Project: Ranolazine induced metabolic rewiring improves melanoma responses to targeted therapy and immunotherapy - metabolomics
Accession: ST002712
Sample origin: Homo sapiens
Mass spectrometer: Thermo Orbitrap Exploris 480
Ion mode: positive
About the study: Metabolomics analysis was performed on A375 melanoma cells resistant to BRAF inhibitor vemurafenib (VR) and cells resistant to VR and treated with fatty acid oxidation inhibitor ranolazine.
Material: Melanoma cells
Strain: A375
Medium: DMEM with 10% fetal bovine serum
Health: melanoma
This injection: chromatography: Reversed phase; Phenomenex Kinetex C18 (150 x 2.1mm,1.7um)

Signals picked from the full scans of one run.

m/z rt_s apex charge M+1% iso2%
183.080 134 1.3e5 - - -
456.353 134 7.9e4 - - -
400.242 134 6.8e4 - - -
322.259 134 6.4e4 - - -
531.237 134 5.9e4 - - -
406.758 134 5.0e4 - - -
181.988 134 4.7e4 - - -
101.035 134 2.7e5 - - -
371.327 134 2.1e5 1 21 -
86.079 134 1.6e5 - - -
125.071 134 1.5e5 - - -
285.206 134 1.0e5 - - -
142.098 134 7.1e4 - - -
127.106 134 5.5e4 - - -
139.098 134 5.1e4 - - -
412.327 134 4.8e4 - - -
327.253 135 2.9e5 1 20 -
367.246 135 1.5e5 - - -
307.188 135 1.4e5 - - -
345.264 135 1.1e5 - - -
368.301 135 6.4e4 - - -
432.764 135 5.8e4 - - -
441.277 135 4.5e4 - - -
526.293 135 2.6e5 1 37 -
227.409 135 1.5e5 - - -
227.201 135 1.3e5 - - -
530.234 135 1.2e5 - - -
362.290 135 8.6e4 - - -
311.142 135 8.3e4 2 53 -
307.248 135 6.6e4 - - -
621.276 135 6.6e4 - - -
283.227 135 6.2e4 - - -
180.081 135 5.5e4 - - -
324.274 135 5.5e4 - - -
408.332 135 5.0e4 - - -
188.093 135 4.8e4 - - -
299.258 135 2.2e5 1 15 -
611.185 135 7.1e4 - - -
112.519 135 5.7e4 - - -
123.079 136 3.6e5 - - -
281.248 136 1.6e5 - - -
85.040 136 1.4e5 - - -
159.969 136 1.1e5 - - -
135.079 136 1.0e5 - - -
227.124 136 9.3e4 - - -
71.060 136 7.4e4 - - -
403.743 136 6.6e4 - - -
193.122 136 7.8e4 - - -
790.576 136 6.2e4 - - -
130.134 136 4.4e4 - - -
230.211 136 3.6e5 - - -
167.070 136 2.9e5 - - -
111.522 136 1.8e5 - - -
279.159 136 8.3e4 - - -
209.013 136 5.1e4 - - -
759.040 136 4.7e4 - - -
137.987 136 4.2e4 - - -
182.009 136 2.3e5 - - -
68.993 136 1.7e5 - - -
166.097 136 1.6e5 - - -
90.507 137 2.3e5 - - -
327.214 137 6.2e4 - - -
248.148 137 5.9e4 - - -
179.064 137 4.4e4 - - -
114.017 137 4.4e4 - - -
165.991 137 4.3e4 - - -
174.128 137 3.3e5 - - -
163.991 137 2.8e5 - - -
99.014 137 1.4e5 - - -
401.747 137 6.0e4 - - -
424.364 137 5.9e4 - - -
400.242 137 5.4e4 - - -
766.537 137 4.5e4 - - -
502.293 137 3.5e5 1 28 -
101.035 137 2.2e5 - - -
205.017 138 3.9e5 - - -
112.520 139 8.0e4 - - -
138.995 139 6.0e4 - - -
354.285 139 5.1e4 - - -
278.610 139 4.9e4 - - -
344.289 139 4.5e4 - - -
464.207 139 7.6e5 1 25 -
526.223 139 4.2e5 1 32 -
447.180 139 3.6e5 1 38 -
490.223 139 1.8e5 - - -
100.039 139 1.3e5 - - -
180.990 139 1.3e5 - - -
175.098 139 1.0e5 - - -
558.421 139 8.1e4 - - -
469.162 139 7.3e4 - - -
200.093 139 7.3e4 - - -
178.069 139 7.2e4 - - -
176.093 139 5.8e4 - - -
193.145 139 5.3e4 - - -
187.108 139 4.6e4 - - -
514.395 139 9.6e4 - - -
90.008 139 2.6e5 - - -
280.263 139 1.6e5 1 25 -
470.369 139 9.4e4 - - -
420.258 139 7.4e4 - - -
554.288 140 1.4e5 1 41 -
209.154 140 2.7e5 - - -
207.018 140 1.1e5 - - -
426.343 140 9.9e4 - - -
387.272 140 6.8e4 - - -
772.078 140 5.3e4 - - -
382.316 140 1.6e5 - - -
71.060 140 5.6e4 - - -
163.098 140 6.4e5 - - -
179.093 140 3.7e5 - - -
155.129 140 2.9e5 - - -
165.113 140 2.3e5 - - -
167.129 140 2.1e5 - - -
161.082 140 2.0e5 - - -
338.290 140 1.6e5 - - -
169.145 140 1.6e5 - - -
176.106 140 1.4e5 - - -
177.113 140 1.3e5 - - -
202.109 140 1.3e5 - - -
179.129 140 1.2e5 - - -
150.103 140 1.1e5 - - -
192.124 140 1.1e5 - - -
129.066 140 1.0e5 - - -
160.074 140 1.0e5 - - -
345.185 140 8.7e4 - - -
154.098 140 8.3e4 - - -
190.109 140 8.1e4 - - -
178.109 140 7.6e4 - - -
321.264 140 7.5e4 - - -
343.246 140 7.2e4 - - -
197.103 140 6.2e4 - - -
68.049 140 6.1e4 - - -
156.150 140 5.6e4 - - -
191.129 140 5.4e4 - - -
84.056 140 5.3e4 - - -
162.090 140 5.0e4 - - -
243.135 140 4.5e4 - - -
128.118 141 9.4e5 - - -
113.107 141 3.3e5 - - -
151.098 141 2.1e5 - - -
294.264 141 1.9e5 - - -
152.118 141 1.7e5 - - -
277.237 141 1.3e5 - - -
401.341 141 1.3e5 - - -
154.134 141 1.2e5 - - -
299.219 141 1.1e5 - - -
206.140 141 7.4e4 - - -
208.156 141 7.1e4 - - -
132.035 141 4.8e4 - - -
126.103 141 8.6e5 - - -
111.092 141 8.0e5 - - -
153.113 141 5.0e5 - - -
267.172 141 4.0e5 1 13 -
122.071 141 2.8e5 - - -
140.118 141 1.9e5 - - -
109.076 141 1.5e5 - - -
137.082 141 9.5e4 - - -
139.098 141 8.4e4 - - -
139.123 141 6.0e4 - - -
119.029 141 5.4e4 - - -
198.185 141 2.6e5 2 24 -
235.169 141 2.2e5 - - -
219.195 141 1.0e5 - - -
308.168 141 5.0e4 - - -
131.534 141 3.5e5 - - -
417.345 141 2.8e5 1 23 -
90.507 141 2.5e5 - - -
528.309 141 1.4e5 1 28 -
200.201 141 1.2e5 - - -
416.264 141 9.3e4 - - -
364.144 141 9.0e4 - - -
314.129 141 4.7e4 - - -
249.185 141 4.3e4 - - -
112.018 142 8.9e5 - - -
146.980 142 5.5e5 - - -
357.300 142 3.1e5 1 19 -
206.101 142 2.8e5 2 18 -
188.000 142 1.9e5 - - -
204.138 142 1.4e5 - - -
397.292 142 1.2e5 - - -
615.409 142 1.1e5 - - -
296.258 142 9.3e4 - - -
340.357 142 9.0e4 1 35 -
298.347 142 7.8e4 - - -
226.614 142 6.2e4 - - -
544.863 142 6.0e4 - - -
449.327 142 4.9e4 - - -
232.112 142 4.4e4 - - -
97.076 142 6.6e5 - - -
99.092 142 3.3e5 - - -
70.065 142 2.8e5 - - -
98.071 142 2.1e5 - - -
114.103 142 1.6e5 - - -
84.064 142 1.4e5 - - -
125.107 142 1.3e5 - - -
131.082 142 1.1e5 - - -
330.264 142 1.1e5 - - -
375.311 142 9.8e4 - - -
335.219 142 9.4e4 - - -
138.066 142 8.5e4 - - -
